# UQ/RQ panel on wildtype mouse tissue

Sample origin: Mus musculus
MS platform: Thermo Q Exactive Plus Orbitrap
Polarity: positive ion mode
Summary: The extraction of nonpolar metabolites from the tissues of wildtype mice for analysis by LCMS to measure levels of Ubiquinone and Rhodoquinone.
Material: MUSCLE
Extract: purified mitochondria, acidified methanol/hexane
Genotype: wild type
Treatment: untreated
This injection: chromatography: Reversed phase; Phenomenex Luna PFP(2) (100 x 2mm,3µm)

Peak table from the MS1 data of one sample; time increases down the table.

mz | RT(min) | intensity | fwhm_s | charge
673.526 | 9.35 | 1.4e4 | 3 | -
705.518 | 9.35 | 1.3e4 | 3 | -
753.504 | 9.35 | 1.6e4 | 2 | -
744.580 | 9.35 | 1.5e4 | 9 | -
689.534 | 9.35 | 1.4e4 | 1 | -
732.557 | 9.35 | 1.9e4 | 6 | -
924.757 | 9.36 | 1.7e4 | 2 | -
629.501 | 9.36 | 1.5e4 | 10 | -
666.464 | 9.36 | 1.5e4 | 3 | -
677.488 | 9.36 | 1.3e4 | 2 | -
938.730 | 9.36 | 1.4e4 | 5 | -
817.468 | 9.36 | 1.2e4 | 3 | 1
811.572 | 9.37 | 1.4e4 | 2 | -
939.723 | 9.37 | 1.3e4 | 3 | -
617.471 | 9.37 | 1.5e4 | 6 | -
880.622 | 9.37 | 1.4e4 | 10 | -
619.429 | 9.37 | 1.3e4 | 2 | -
918.693 | 9.38 | 1.4e4 | 1 | -
707.488 | 9.38 | 1.3e4 | 10 | -
674.507 | 9.38 | 1.2e4 | 8 | -
796.538 | 9.38 | 1.8e4 | 1 | -
746.560 | 9.38 | 1.3e4 | 10 | -
638.643 | 9.39 | 2.4e4 | 1 | -
835.575 | 9.39 | 1.7e4 | 8 | -
706.508 | 9.39 | 1.3e4 | 29 | -
659.511 | 9.40 | 1.5e4 | 17 | -
751.532 | 9.40 | 2.1e4 | 2 | -
938.719 | 9.40 | 1.4e4 | 2 | -
749.549 | 9.40 | 1.3e4 | 4 | -
883.679 | 9.40 | 2.2e4 | 5 | -
601.466 | 9.40 | 1.9e4 | 12 | -
792.583 | 9.40 | 1.7e4 | 1 | -
935.884 | 9.40 | 1.9e4 | 13 | -
673.537 | 9.40 | 1.7e4 | 3 | -
638.619 | 9.41 | 3.0e4 | 19 | -
713.448 | 9.41 | 1.4e4 | 1 | -
726.456 | 9.41 | 2.2e4 | 42 | -
702.535 | 9.41 | 1.8e4 | 3 | 1
648.468 | 9.41 | 1.5e4 | 15 | -
761.578 | 9.41 | 1.3e4 | 15 | -
792.596 | 9.41 | 1.9e4 | 3 | 1
610.632 | 9.42 | 4.6e4 | 1 | -
732.552 | 9.42 | 1.7e4 | 1 | -
788.608 | 9.42 | 1.8e4 | 18 | -
710.505 | 9.42 | 1.5e4 | 2 | -
858.666 | 9.42 | 1.5e4 | 9 | -
619.442 | 9.42 | 1.3e4 | 1 | -
841.676 | 9.42 | 1.4e4 | 4 | -
721.499 | 9.42 | 1.4e4 | 5 | -
819.602 | 9.42 | 1.3e4 | 1 | -
872.724 | 9.42 | 1.3e4 | 3 | -
939.731 | 9.42 | 1.5e4 | 10 | -
811.562 | 9.42 | 1.4e4 | 4 | -
775.578 | 9.42 | 1.4e4 | 13 | -
814.644 | 9.42 | 1.3e4 | 7 | -
746.558 | 9.42 | 1.2e4 | 4 | -
924.759 | 9.43 | 1.9e4 | 8 | -
817.471 | 9.43 | 1.5e4 | 3 | -
776.583 | 9.43 | 1.4e4 | 4 | -
777.580 | 9.43 | 1.4e4 | 16 | -
673.527 | 9.43 | 1.3e4 | 2 | -
865.666 | 9.43 | 1.2e4 | 4 | -
915.697 | 9.43 | 1.3e4 | 3 | -
731.494 | 9.43 | 2.1e4 | 1 | -
673.537 | 9.43 | 1.5e4 | 1 | -
934.882 | 9.44 | 2.4e4 | 26 | -
751.523 | 9.44 | 1.9e4 | 3 | -
767.531 | 9.44 | 1.8e4 | 51 | -
622.437 | 9.44 | 1.3e4 | 16 | -
669.423 | 9.44 | 2.3e4 | 20 | -
732.556 | 9.44 | 2.1e4 | 6 | -
738.539 | 9.44 | 1.5e4 | 8 | -
941.718 | 9.44 | 1.3e4 | 6 | -
907.677 | 9.44 | 1.8e4 | 3 | -
629.504 | 9.44 | 1.7e4 | 5 | -
836.583 | 9.44 | 1.5e4 | 9 | -
666.465 | 9.44 | 1.4e4 | 4 | -
880.616 | 9.44 | 1.4e4 | 3 | -
870.712 | 9.45 | 2.7e4 | 7 | -
913.717 | 9.45 | 2.5e4 | 27 | 1
774.448 | 9.45 | 1.4e4 | 6 | -
746.570 | 9.45 | 1.3e4 | 2 | -
857.661 | 9.45 | 1.3e4 | 4 | -
839.644 | 9.45 | 1.2e4 | 4 | -
601.472 | 9.45 | 1.7e4 | 1 | -
656.529 | 9.45 | 1.3e4 | 7 | -
912.714 | 9.45 | 2.3e4 | 15 | -
632.650 | 9.45 | 1.9e4 | 7 | -
776.581 | 9.45 | 1.4e4 | 2 | -
749.555 | 9.45 | 1.3e4 | 2 | -
633.455 | 9.46 | 1.3e4 | 1 | -
774.583 | 9.46 | 1.3e4 | 10 | -
819.593 | 9.46 | 1.3e4 | 5 | -
923.754 | 9.46 | 4.0e4 | 15 | -
898.749 | 9.46 | 2.7e4 | 14 | -
891.688 | 9.46 | 2.4e4 | 10 | -
937.718 | 9.46 | 2.3e4 | 6 | -
669.428 | 9.46 | 2.2e4 | 3 | -
925.754 | 9.46 | 1.7e4 | 2 | -
861.597 | 9.46 | 1.2e4 | 2 | -
944.714 | 9.46 | 1.2e4 | 8 | -
730.563 | 9.47 | 2.0e4 | 36 | -
702.536 | 9.47 | 1.9e4 | 4 | -
649.435 | 9.47 | 1.9e4 | 2 | -
886.702 | 9.47 | 1.5e4 | 9 | -
934.691 | 9.47 | 1.3e4 | 4 | -
907.662 | 9.47 | 2.4e4 | 1 | -
629.497 | 9.47 | 1.6e4 | 2 | -
867.691 | 9.47 | 3.1e4 | 8 | -
910.699 | 9.47 | 2.1e4 | 28 | -
835.566 | 9.47 | 1.9e4 | 1 | -
892.686 | 9.47 | 1.5e4 | 4 | -
882.659 | 9.47 | 1.2e4 | 6 | -
793.596 | 9.48 | 1.7e4 | 10 | -
811.567 | 9.48 | 1.4e4 | 7 | -
635.463 | 9.48 | 2.9e4 | 15 | -
617.471 | 9.48 | 1.8e4 | 16 | -
733.545 | 9.48 | 1.4e4 | 17 | -
843.679 | 9.48 | 1.4e4 | 5 | -
841.679 | 9.48 | 1.3e4 | 2 | -
757.466 | 9.48 | 1.3e4 | 10 | -
702.519 | 9.48 | 1.7e4 | 5 | -
857.671 | 9.48 | 1.2e4 | 1 | -
601.464 | 9.48 | 1.7e4 | 2 | -
792.594 | 9.49 | 1.9e4 | 3 | -
748.557 | 9.49 | 1.6e4 | 2 | -
749.544 | 9.49 | 1.4e4 | 2 | -
610.618 | 9.50 | 4.6e4 | 2 | -
938.723 | 9.50 | 1.5e4 | 6 | -
865.660 | 9.50 | 1.4e4 | 1 | -
707.489 | 9.50 | 1.4e4 | 5 | -
721.501 | 9.50 | 1.3e4 | 4 | -
804.606 | 9.50 | 1.2e4 | 8 | -
907.671 | 9.50 | 2.5e4 | 9 | -
884.688 | 9.50 | 2.1e4 | 18 | -
776.584 | 9.50 | 1.3e4 | 2 | -
721.490 | 9.50 | 1.2e4 | 1 | -
638.646 | 9.51 | 2.1e4 | 1 | -
677.477 | 9.51 | 1.6e4 | 1 | -
880.621 | 9.51 | 1.5e4 | 3 | -
774.584 | 9.51 | 1.5e4 | 4 | -
673.526 | 9.51 | 1.5e4 | 2 | -
689.521 | 9.51 | 1.4e4 | 2 | -
648.465 | 9.52 | 1.4e4 | 3 | -
865.675 | 9.52 | 1.3e4 | 1 | -
913.725 | 9.52 | 1.8e4 | 1 | -
753.514 | 9.52 | 1.9e4 | 16 | 1
924.744 | 9.52 | 1.2e4 | 1 | -
721.496 | 9.53 | 1.3e4 | 3 | -
867.700 | 9.54 | 2.3e4 | 1 | -
710.511 | 9.54 | 1.9e4 | 17 | -
704.516 | 9.55 | 1.8e4 | 1 | -
863.620 | 9.55 | 1.5e4 | 17 | -
625.400 | 9.55 | 3.3e4 | 111 | -
870.716 | 9.55 | 2.6e4 | 9 | -
883.679 | 9.55 | 2.6e4 | 14 | -
871.723 | 9.55 | 2.5e4 | 19 | -
935.704 | 9.55 | 2.5e4 | 3 | -
885.699 | 9.55 | 2.5e4 | 10 | 1
817.450 | 9.55 | 2.3e4 | 3 | -
913.716 | 9.55 | 2.0e4 | 10 | -
943.712 | 9.55 | 2.0e4 | 5 | -
713.443 | 9.55 | 1.9e4 | 7 | 1
835.577 | 9.55 | 1.7e4 | 7 | 1
791.554 | 9.55 | 1.5e4 | 7 | -
881.636 | 9.55 | 1.4e4 | 2 | -
693.473 | 9.55 | 1.4e4 | 1 | -
841.666 | 9.55 | 1.3e4 | 8 | -
643.370 | 9.55 | 1.2e4 | 11 | -
632.639 | 9.55 | 1.8e4 | 5 | -
814.639 | 9.55 | 1.3e4 | 11 | -
758.572 | 9.55 | 1.2e4 | 2 | -
796.528 | 9.56 | 2.0e4 | 11 | 1
643.519 | 9.56 | 1.6e4 | 16 | -
790.584 | 9.56 | 1.3e4 | 7 | -
677.486 | 9.56 | 1.9e4 | 6 | -
939.740 | 9.56 | 1.6e4 | 1 | -
619.430 | 9.56 | 1.5e4 | 4 | -
865.684 | 9.56 | 1.4e4 | 2 | 1
946.721 | 9.56 | 1.3e4 | 6 | -
936.715 | 9.56 | 1.5e4 | 5 | -
894.709 | 9.56 | 3.7e4 | 11 | -
923.754 | 9.56 | 3.6e4 | 11 | 1
920.716 | 9.56 | 3.2e4 | 18 | -
933.692 | 9.56 | 1.9e4 | 7 | -
868.699 | 9.56 | 1.9e4 | 19 | -
886.701 | 9.56 | 1.7e4 | 3 | -
858.667 | 9.56 | 1.6e4 | 3 | -
918.704 | 9.56 | 1.6e4 | 4 | -
872.727 | 9.56 | 1.4e4 | 3 | -
857.661 | 9.56 | 1.3e4 | 8 | -
787.602 | 9.56 | 1.2e4 | 1 | -
915.697 | 9.57 | 1.5e4 | 3 | -
753.512 | 9.57 | 2.1e4 | 5 | -
702.535 | 9.57 | 2.0e4 | 5 | 1
689.528 | 9.57 | 1.7e4 | 7 | -
647.470 | 9.57 | 1.3e4 | 3 | -
687.544 | 9.57 | 1.2e4 | 2 | -
748.540 | 9.57 | 1.5e4 | 2 | -
881.639 | 9.57 | 1.4e4 | 3 | -
776.571 | 9.57 | 1.2e4 | 2 | -
629.503 | 9.58 | 1.6e4 | 10 | -
673.528 | 9.58 | 1.4e4 | 2 | -
648.472 | 9.58 | 1.5e4 | 1 | -
746.563 | 9.58 | 1.4e4 | 4 | -
601.467 | 9.58 | 1.9e4 | 10 | -
792.588 | 9.58 | 1.7e4 | 4 | -
774.583 | 9.58 | 1.5e4 | 3 | -
777.581 | 9.58 | 1.5e4 | 7 | -
661.505 | 9.59 | 2.2e4 | 8 | 1
682.487 | 9.59 | 1.9e4 | 8 | -
753.505 | 9.59 | 1.6e4 | 2 | -
673.537 | 9.59 | 1.5e4 | 9 | -
656.524 | 9.59 | 1.3e4 | 3 | -
638.649 | 9.60 | 2.2e4 | 2 | -
726.457 | 9.60 | 2.2e4 | 10 | -
924.747 | 9.60 | 1.5e4 | 2 | -
617.592 | 9.60 | 1.2e4 | 22 | -
762.559 | 9.60 | 1.7e4 | 12 | 1
817.468 | 9.60 | 1.4e4 | 2 | -
832.641 | 9.60 | 1.2e4 | 2 | -
639.619 | 9.60 | 1.2e4 | 3 | -
645.506 | 9.61 | 2.0e4 | 17 | -
879.604 | 9.61 | 1.5e4 | 1 | -
841.677 | 9.61 | 1.2e4 | 2 | -
811.561 | 9.61 | 1.4e4 | 2 | -
915.706 | 9.61 | 1.4e4 | 2 | -
689.523 | 9.61 | 1.4e4 | 3 | -
659.514 | 9.61 | 1.2e4 | 3 | -
643.517 | 9.61 | 1.2e4 | 2 | -
891.687 | 9.62 | 2.2e4 | 11 | 1
924.761 | 9.62 | 2.0e4 | 6 | -
628.606 | 9.62 | 1.3e4 | 6 | -
621.443 | 9.62 | 3.6e4 | 7 | -
645.506 | 9.62 | 1.8e4 | 5 | -
933.695 | 9.62 | 1.7e4 | 5 | 1
936.712 | 9.62 | 1.6e4 | 8 | -
836.587 | 9.62 | 1.5e4 | 7 | -
656.527 | 9.62 | 1.5e4 | 4 | -
915.689 | 9.62 | 1.5e4 | 1 | -
748.544 | 9.62 | 1.4e4 | 2 | -
648.472 | 9.63 | 1.3e4 | 2 | -
706.508 | 9.63 | 1.2e4 | 10 | -
700.551 | 9.63 | 1.5e4 | 1 | -
719.547 | 9.63 | 1.3e4 | 6 | -
690.526 | 9.64 | 1.5e4 | 17 | -
700.559 | 9.64 | 1.4e4 | 1 | -
773.448 | 9.64 | 1.3e4 | 1 | -
817.470 | 9.64 | 1.2e4 | 2 | -
751.528 | 9.64 | 2.2e4 | 6 | -
717.553 | 9.64 | 1.4e4 | 24 | -
611.636 | 9.65 | 2.1e4 | 1 | -
774.587 | 9.65 | 1.4e4 | 6 | -
632.638 | 9.65 | 1.5e4 | 1 | -
689.531 | 9.65 | 1.4e4 | 3 | -
835.569 | 9.65 | 1.5e4 | 1 | -
746.558 | 9.65 | 1.3e4 | 6 | -
738.541 | 9.65 | 1.2e4 | 6 | -
610.619 | 9.66 | 4.9e4 | 2 | -
811.558 | 9.66 | 1.3e4 | 3 | -
632.650 | 9.66 | 1.6e4 | 3 | -
655.381 | 9.66 | 1.4e4 | 4 | -
865.665 | 9.66 | 1.3e4 | 4 | -
811.570 | 9.66 | 1.2e4 | 2 | -
601.474 | 9.67 | 1.7e4 | 1 | -
677.483 | 9.67 | 1.7e4 | 3 | -
832.632 | 9.67 | 1.4e4 | 18 | -
886.711 | 9.67 | 1.3e4 | 3 | -
643.522 | 9.67 | 1.3e4 | 3 | -
649.444 | 9.67 | 1.8e4 | 6 | -
638.621 | 9.67 | 2.4e4 | 2 | 1
793.583 | 9.67 | 1.5e4 | 1 | -
669.426 | 9.67 | 2.3e4 | 11 | -
605.419 | 9.67 | 2.0e4 | 29 | -
793.598 | 9.67 | 1.8e4 | 5 | -
884.686 | 9.67 | 1.8e4 | 5 | -
912.714 | 9.67 | 1.8e4 | 3 | -
918.703 | 9.67 | 1.7e4 | 4 | -
619.437 | 9.67 | 1.6e4 | 9 | -
693.461 | 9.67 | 1.4e4 | 2 | -
673.526 | 9.67 | 1.4e4 | 2 | -
943.718 | 9.67 | 1.4e4 | 6 | 1
908.686 | 9.67 | 1.4e4 | 3 | -
699.405 | 9.67 | 1.3e4 | 7 | -
774.577 | 9.67 | 1.3e4 | 1 | -
898.748 | 9.68 | 2.6e4 | 8 | -
879.613 | 9.68 | 2.0e4 | 12 | 1
702.412 | 9.68 | 2.0e4 | 3 | -
935.711 | 9.68 | 1.8e4 | 3 | -
835.583 | 9.68 | 1.6e4 | 2 | 1
934.700 | 9.68 | 1.4e4 | 1 | -
858.668 | 9.68 | 1.3e4 | 5 | -
938.726 | 9.68 | 1.3e4 | 4 | -
814.645 | 9.68 | 1.3e4 | 3 | -
731.487 | 9.68 | 2.3e4 | 15 | -
677.481 | 9.68 | 1.3e4 | 2 | -
656.532 | 9.68 | 1.2e4 | 2 | -
638.643 | 9.68 | 2.2e4 | 3 | -
705.511 | 9.68 | 1.3e4 | 10 | -
744.577 | 9.68 | 1.3e4 | 2 | -
837.590 | 9.68 | 1.3e4 | 15 | -
775.575 | 9.69 | 1.2e4 | 2 | -
649.451 | 9.69 | 1.6e4 | 1 | -
601.467 | 9.69 | 1.6e4 | 2 | -
659.508 | 9.69 | 1.3e4 | 5 | -
727.463 | 9.69 | 2.0e4 | 4 | -
753.513 | 9.69 | 1.8e4 | 5 | -
702.525 | 9.69 | 1.5e4 | 1 | -
611.345 | 9.69 | 1.4e4 | 1 | 1
817.469 | 9.69 | 1.3e4 | 1 | -
766.529 | 9.70 | 4.2e4 | 169 | -
810.552 | 9.70 | 3.0e4 | 9 | -
723.509 | 9.70 | 3.0e4 | 236 | -
704.519 | 9.70 | 1.9e4 | 10 | -
748.545 | 9.70 | 1.8e4 | 3 | -
689.527 | 9.70 | 1.4e4 | 1 | -
740.456 | 9.70 | 1.6e4 | 1 | -
604.345 | 9.70 | 1.3e4 | 1 | -
608.388 | 9.70 | 3.2e4 | 1 | 1
652.417 | 9.70 | 2.6e4 | 1 | -
796.528 | 9.70 | 2.3e4 | 8 | 1
793.583 | 9.70 | 2.7e4 | 1 | -
732.558 | 9.70 | 2.1e4 | 11 | -
613.343 | 9.70 | 2.0e4 | 1 | -
657.373 | 9.70 | 2.0e4 | 1 | -
898.588 | 9.70 | 1.8e4 | 1 | -
601.859 | 9.70 | 1.2e4 | 1 | -
840.536 | 9.71 | 1.8e4 | 2 | -
643.396 | 9.71 | 1.4e4 | 1 | -
780.570 | 9.71 | 1.2e4 | 1 | -
685.394 | 9.71 | 4.6e4 | 3 | -
776.555 | 9.71 | 3.5e4 | 6 | -
854.570 | 9.71 | 2.4e4 | 2 | -
758.559 | 9.71 | 2.4e4 | 1 | -
773.435 | 9.71 | 2.3e4 | 3 | -
735.571 | 9.71 | 1.9e4 | 1 | -
870.707 | 9.71 | 1.8e4 | 2 | -
649.441 | 9.71 | 1.7e4 | 2 | -
914.756 | 9.71 | 1.5e4 | 2 | -
761.584 | 9.71 | 4.1e4 | 1 | -
794.572 | 9.71 | 3.2e4 | 2 | -
678.691 | 9.71 | 2.2e4 | 1 | -
787.603 | 9.71 | 2.2e4 | 1 | -
897.751 | 9.71 | 1.8e4 | 1 | -
783.583 | 9.71 | 1.8e4 | 3 | -
605.542 | 9.71 | 1.4e4 | 1 | -
639.642 | 9.71 | 1.3e4 | 1 | -
952.765 | 9.71 | 1.2e4 | 1 | -
819.601 | 9.71 | 2.3e4 | 4 | -
879.589 | 9.71 | 1.7e4 | 2 | -
777.570 | 9.71 | 1.7e4 | 3 | -
759.589 | 9.71 | 1.6e4 | 1 | -
779.582 | 9.71 | 1.6e4 | 4 | -
652.693 | 9.71 | 1.5e4 | 1 | -
607.781 | 9.71 | 1.4e4 | 1 | -
628.004 | 9.71 | 1.3e4 | 1 | -
612.719 | 9.72 | 3.5e4 | 2 | -
835.598 | 9.72 | 3.2e4 | 1 | -
611.715 | 9.72 | 2.7e4 | 2 | -
926.769 | 9.72 | 2.6e4 | 4 | -
777.555 | 9.72 | 2.2e4 | 1 | -
692.918 | 9.72 | 1.7e4 | 2 | -
886.754 | 9.72 | 1.4e4 | 2 | -
839.546 | 9.72 | 1.3e4 | 2 | -
617.689 | 9.72 | 1.3e4 | 2 | -
782.583 | 9.72 | 2.8e4 | 2 | -
658.695 | 9.72 | 2.8e4 | 2 | -
680.691 | 9.72 | 2.7e4 | 2 | -
647.671 | 9.72 | 2.7e4 | 2 | -
821.593 | 9.72 | 1.9e4 | 1 | -
750.546 | 9.72 | 1.9e4 | 1 | -
879.609 | 9.72 | 1.7e4 | 1 | -
683.688 | 9.72 | 1.6e4 | 2 | -
844.681 | 9.72 | 1.6e4 | 2 | -
705.721 | 9.72 | 1.3e4 | 1 | -
637.657 | 9.72 | 1.3e4 | 1 | -
617.785 | 9.72 | 1.3e4 | 1 | -
902.542 | 9.72 | 1.2e4 | 1 | -
841.555 | 9.72 | 1.2e4 | 2 | -
621.750 | 9.72 | 4.7e4 | 2 | -
648.673 | 9.72 | 3.8e4 | 2 | 1
613.718 | 9.72 | 3.3e4 | 2 | -
689.738 | 9.72 | 2.8e4 | 2 | -
763.608 | 9.72 | 2.7e4 | 2 | -
902.770 | 9.72 | 2.5e4 | 1 | -
802.625 | 9.72 | 2.3e4 | 2 | -
697.666 | 9.72 | 2.2e4 | 2 | -
947.556 | 9.72 | 2.2e4 | 3 | -
677.695 | 9.72 | 2.2e4 | 2 | -
606.785 | 9.72 | 2.2e4 | 2 | -
657.700 | 9.72 | 2.1e4 | 2 | -
662.721 | 9.72 | 2.0e4 | 2 | -
669.659 | 9.72 | 2.0e4 | 2 | -
610.722 | 9.72 | 1.8e4 | 2 | -
715.660 | 9.72 | 1.8e4 | 2 | -
619.779 | 9.72 | 1.7e4 | 1 | -
798.648 | 9.72 | 1.2e4 | 1 | -
623.742 | 9.72 | 4.8e4 | 2 | -
810.598 | 9.72 | 3.6e4 | 7 | -
789.646 | 9.72 | 3.3e4 | 8 | -
